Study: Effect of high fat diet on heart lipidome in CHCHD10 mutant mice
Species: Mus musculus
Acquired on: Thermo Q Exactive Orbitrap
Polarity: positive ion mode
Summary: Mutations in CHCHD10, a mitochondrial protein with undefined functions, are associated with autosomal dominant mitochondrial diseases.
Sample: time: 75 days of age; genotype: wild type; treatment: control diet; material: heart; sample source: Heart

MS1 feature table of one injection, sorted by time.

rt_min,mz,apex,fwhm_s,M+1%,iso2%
6.89,460.280,2.3e6,9,23,3
6.89,508.376,2.2e6,10,28,4
6.89,482.262,8.2e5,10,26,-
6.89,513.319,6.9e5,9,23,-
6.89,495.308,5.4e5,9,30,-
6.89,650.439,5.2e5,11,38,8
6.89,341.305,4.9e5,10,-,-
6.89,806.569,2.8e5,7,-,-
6.91,535.300,5.0e5,9,26,-
6.96,336.311,3.0e5,9,19,-
7.00,513.336,3.2e5,10,38,-
7.02,535.318,7.1e5,10,29,-
7.02,368.316,2.7e5,10,25,-
7.04,468.309,5.7e5,9,27,-
7.06,464.314,5.4e6,10,26,4
7.06,486.296,1.1e6,10,29,5
7.06,508.278,4.7e5,10,26,-
7.08,454.389,4.4e6,10,30,5
7.10,374.303,1.7e6,11,25,2
7.10,335.294,1.2e6,10,26,-
7.10,397.379,5.8e5,10,27,-
7.10,390.277,4.8e5,11,-,-
7.12,298.347,1.9e6,11,22,2
7.14,390.313,3.4e5,11,28,37
7.16,284.331,4.0e6,10,20,2
7.16,546.353,9.7e5,10,-,-
7.16,338.342,7.6e5,17,25,-
7.16,378.334,3.0e5,15,-,-
7.18,403.353,3.5e5,12,25,-
7.18,806.570,3.1e5,11,52,-
7.22,511.318,2.8e5,7,27,-
7.24,550.387,1.7e6,10,31,6
7.24,270.315,1.0e6,9,19,-
7.31,472.399,2.0e6,16,31,5
7.31,327.300,6.3e5,9,21,-
7.31,480.405,5.0e5,10,36,-
7.31,587.349,4.4e5,9,34,-
7.31,565.367,3.1e5,10,27,-
7.33,366.298,2.8e5,9,24,-
7.35,344.316,5.7e5,10,22,-
7.39,354.336,1.6e6,15,19,-
7.39,403.352,9.2e5,6,-,-
7.39,872.629,8.5e5,6,42,-
7.39,498.415,8.5e5,12,28,5
7.39,376.319,4.8e5,13,-,-
7.39,396.251,3.7e5,5,22,-
7.39,380.277,3.7e5,5,-,-
7.39,407.255,2.6e5,7,-,-
7.41,371.101,5.8e5,9,-,-
7.41,355.069,3.6e5,7,-,-
7.43,554.176,7.8e5,8,48,42
7.43,854.553,5.5e5,44,76,-
7.43,648.423,2.9e5,12,-,-
7.45,631.330,1.8e6,13,-,-
7.45,543.342,1.0e6,8,56,-
7.45,507.364,9.5e5,9,-,-
7.45,630.307,5.1e5,10,-,-
7.45,561.817,4.4e5,6,-,-
7.45,646.280,3.1e5,10,-,-
7.45,427.389,3.0e5,13,-,-
7.45,660.295,2.7e5,8,-,-
7.46,1085.689,2.1e6,6,44,24
7.46,506.359,1.5e6,8,-,-
7.46,808.033,1.5e6,8,78,-
7.46,1070.217,1.1e6,5,-,-
7.46,1154.693,9.3e5,7,67,-
7.46,622.408,5.1e5,12,-,-
7.46,687.279,5.0e5,10,-,-
7.46,341.304,4.5e5,11,-,-
7.46,644.327,3.8e5,10,-,-
7.46,637.340,3.7e5,9,-,-
7.46,552.329,3.4e5,7,-,-
7.48,614.340,2.1e6,12,31,9
7.48,482.324,1.5e6,9,34,-
7.48,679.476,8.7e5,9,62,-
7.48,608.392,5.4e5,17,-,-
7.48,780.557,3.8e5,19,102,-
7.48,850.522,3.1e5,6,-,-
7.50,828.603,1.7e6,8,54,9
7.50,608.324,9.1e5,12,36,-
7.50,666.310,8.9e5,13,-,-
7.50,632.334,5.9e5,13,-,-
7.50,487.279,4.4e5,7,-,-
7.50,582.422,4.3e5,9,33,-
7.50,550.827,3.4e5,8,-,-
7.50,626.296,3.2e5,12,-,-
7.50,758.562,3.1e5,6,-,-
7.50,568.336,2.9e5,10,-,-
7.52,374.362,1.2e6,11,22,-
7.52,647.303,4.9e5,10,-,-
7.52,604.310,3.8e5,13,-,-
7.52,504.306,3.7e5,10,-,-
7.52,814.558,3.3e5,14,-,-
7.52,852.538,3.1e5,37,-,-
7.52,788.542,2.7e5,8,-,-
7.52,554.336,2.7e5,9,-,-
7.54,572.368,1.0e6,7,-,-
7.54,682.329,4.2e5,9,-,-
7.54,645.332,4.0e5,8,-,-
7.54,588.342,3.0e5,5,-,-
